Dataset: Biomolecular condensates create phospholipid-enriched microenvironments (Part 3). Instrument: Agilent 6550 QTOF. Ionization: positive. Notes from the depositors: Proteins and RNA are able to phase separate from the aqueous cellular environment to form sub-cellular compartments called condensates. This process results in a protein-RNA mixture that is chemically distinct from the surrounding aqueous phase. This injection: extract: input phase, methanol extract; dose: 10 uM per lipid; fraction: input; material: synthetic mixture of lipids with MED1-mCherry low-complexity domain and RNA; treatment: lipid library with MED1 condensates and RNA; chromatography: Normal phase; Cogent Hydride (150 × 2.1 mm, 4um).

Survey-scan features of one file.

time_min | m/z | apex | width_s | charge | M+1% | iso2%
2.60 | 277.192 | 1.3e7 | 5 | 1 | 17 | -
2.60 | 295.202 | 2.6e5 | 5 | 1 | 17 | -
2.60 | 130.158 | 2.3e5 | 5 | - | - | -
2.60 | 282.206 | 2.1e5 | 5 | - | - | -
2.60 | 590.207 | 1.5e5 | 11 | 1 | 32 | 7
2.60 | 466.175 | 1.2e5 | 12 | 1 | 20 | -
2.60 | 573.180 | 1.1e5 | 12 | 1 | 29 | 17
2.60 | 153.138 | 8.8e4 | 5 | - | - | -
2.60 | 449.149 | 7.0e4 | 12 | 1 | 24 | -
2.60 | 153.090 | 4.7e4 | 5 | - | - | -
2.61 | 170.117 | 2.2e5 | 8 | 1 | 10 | -
2.61 | 275.175 | 1.6e5 | 5 | - | - | -
2.61 | 150.127 | 4.3e4 | 7 | - | - | -
2.63 | 198.149 | 1.4e5 | 5 | - | - | -
2.63 | 139.123 | 1.2e5 | 5 | - | - | -
2.63 | 123.080 | 9.2e4 | 5 | - | - | -
2.63 | 158.095 | 7.0e4 | 6 | - | - | -
2.63 | 220.170 | 6.4e4 | 20 | - | - | -
2.63 | 185.165 | 6.2e4 | 4 | - | - | -
2.65 | 235.180 | 3.7e5 | 4 | 1 | 16 | -
2.65 | 321.094 | 2.5e5 | 5 | 1 | 15 | -
2.65 | 323.108 | 1.0e5 | 5 | - | - | -
2.65 | 139.087 | 8.3e4 | 5 | - | - | -
2.65 | 182.154 | 7.1e4 | 5 | - | - | -
2.65 | 168.999 | 5.9e4 | 11 | - | - | -
2.66 | 557.098 | 5.2e5 | 5 | 1 | 23 | 26
2.66 | 362.058 | 1.0e5 | 6 | 1 | 15 | 18
2.66 | 125.107 | 9.6e4 | 5 | - | - | -
2.66 | 208.046 | 9.0e4 | 7 | 1 | 11 | 14
2.66 | 403.085 | 6.3e4 | 6 | 1 | 20 | 18
2.66 | 179.019 | 4.7e4 | 7 | - | - | -
2.68 | 331.260 | 1.3e5 | 5 | 1 | 22 | -
2.68 | 138.091 | 8.4e4 | 5 | - | - | -
2.68 | 116.106 | 6.0e4 | 5 | - | - | -
2.68 | 136.112 | 5.9e4 | 6 | - | - | -
2.68 | 521.164 | 4.2e4 | 14 | 1 | 32 | -
2.69 | 154.122 | 1.2e5 | 5 | - | - | -
2.69 | 764.136 | 1.1e5 | 6 | 1 | 33 | 40
2.69 | 196.133 | 8.2e4 | 6 | - | - | -
2.69 | 102.127 | 5.4e4 | 4 | - | - | -
2.69 | 149.009 | 4.6e4 | 8 | - | - | -
2.71 | 551.504 | 1.5e5 | 12 | 1 | 38 | 8
2.71 | 516.209 | 1.4e5 | 13 | 1 | 26 | -
2.71 | 155.082 | 7.3e4 | 5 | - | - | -
2.71 | 125.071 | 5.6e4 | 6 | - | - | -
2.71 | 351.227 | 4.2e4 | 17 | - | - | -
2.73 | 168.011 | 6.1e4 | 12 | - | - | -
2.73 | 317.057 | 5.4e4 | 13 | - | - | -
2.75 | 311.191 | 1.5e5 | 19 | - | - | -
2.76 | 292.115 | 6.2e4 | 12 | - | - | -
2.78 | 307.115 | 1.1e5 | 11 | - | - | -
2.79 | 293.101 | 1.8e7 | 12 | 1 | 13 | 2
2.79 | 160.061 | 1.6e5 | 11 | - | - | -
2.79 | 159.078 | 8.9e4 | 10 | - | - | -
2.79 | 371.076 | 7.2e4 | 10 | - | - | -
2.79 | 132.066 | 6.3e4 | 12 | - | - | -
2.79 | 129.066 | 4.6e4 | 10 | - | - | -
2.81 | 176.092 | 1.3e5 | 10 | - | - | -
2.81 | 930.191 | 7.9e4 | 111 | 1 | 37 | -
2.81 | 131.082 | 5.7e4 | 10 | - | - | -
2.83 | 293.174 | 2.2e6 | 11 | 1 | 15 | -
2.83 | 192.087 | 1.5e5 | 12 | - | - | -
2.83 | 187.072 | 1.2e5 | 9 | - | - | -
2.83 | 158.082 | 9.8e4 | 10 | - | - | -
2.84 | 237.113 | 4.4e5 | 15 | 1 | 15 | -
2.84 | 195.124 | 4.3e5 | 10 | 1 | 9 | -
2.84 | 174.077 | 1.7e5 | 12 | - | - | -
2.84 | 325.202 | 9.8e4 | 16 | - | - | -
2.84 | 221.118 | 9.2e4 | 17 | - | - | -
2.84 | 251.238 | 6.7e4 | 11 | - | - | -
2.84 | 295.199 | 4.8e4 | 7 | - | - | -
2.89 | 321.130 | 1.1e5 | 10 | - | - | -
2.89 | 259.131 | 7.1e4 | 7 | - | - | -
2.94 | 293.183 | 1.9e6 | 21 | - | - | -
2.94 | 238.126 | 6.0e4 | 21 | - | - | -
2.96 | 321.139 | 1.1e5 | 21 | - | - | -
2.96 | 325.211 | 8.4e4 | 21 | - | - | -
2.96 | 279.216 | 6.0e4 | 18 | - | - | -
2.96 | 295.209 | 4.4e4 | 21 | - | - | -
2.96 | 220.180 | 4.3e4 | 18 | - | - | -
2.98 | 307.124 | 9.6e4 | 21 | - | - | -
3.03 | 260.176 | 4.8e4 | 18 | - | - | -
3.03 | 129.075 | 4.5e4 | 21 | - | - | -
3.04 | 277.202 | 5.9e5 | 21 | 1 | 19 | -
3.04 | 139.060 | 1.2e5 | 17 | - | - | -
3.04 | 121.051 | 7.2e4 | 17 | - | - | -
3.08 | 259.140 | 9.2e4 | 20 | - | - | -
3.16 | 292.124 | 4.6e4 | 21 | - | - | -
3.21 | 293.110 | 1.7e7 | 21 | 1 | 13 | 2
3.21 | 131.091 | 6.5e4 | 21 | - | - | -
3.31 | 310.202 | 2.0e5 | 176 | - | - | -
3.31 | 307.114 | 7.9e4 | 171 | - | - | -
3.31 | 245.117 | 7.6e4 | 13 | - | - | -
3.34 | 239.152 | 5.9e5 | 11 | - | - | -
3.34 | 256.178 | 1.7e5 | 11 | - | - | -
3.36 | 277.192 | 5.5e5 | 85 | 1 | 19 | -
3.36 | 294.181 | 2.1e5 | 15 | - | - | -
3.41 | 250.131 | 9.6e4 | 18 | - | - | -
3.41 | 129.066 | 4.7e4 | 225 | - | - | -
3.42 | 293.171 | 1.5e6 | 326 | - | - | -
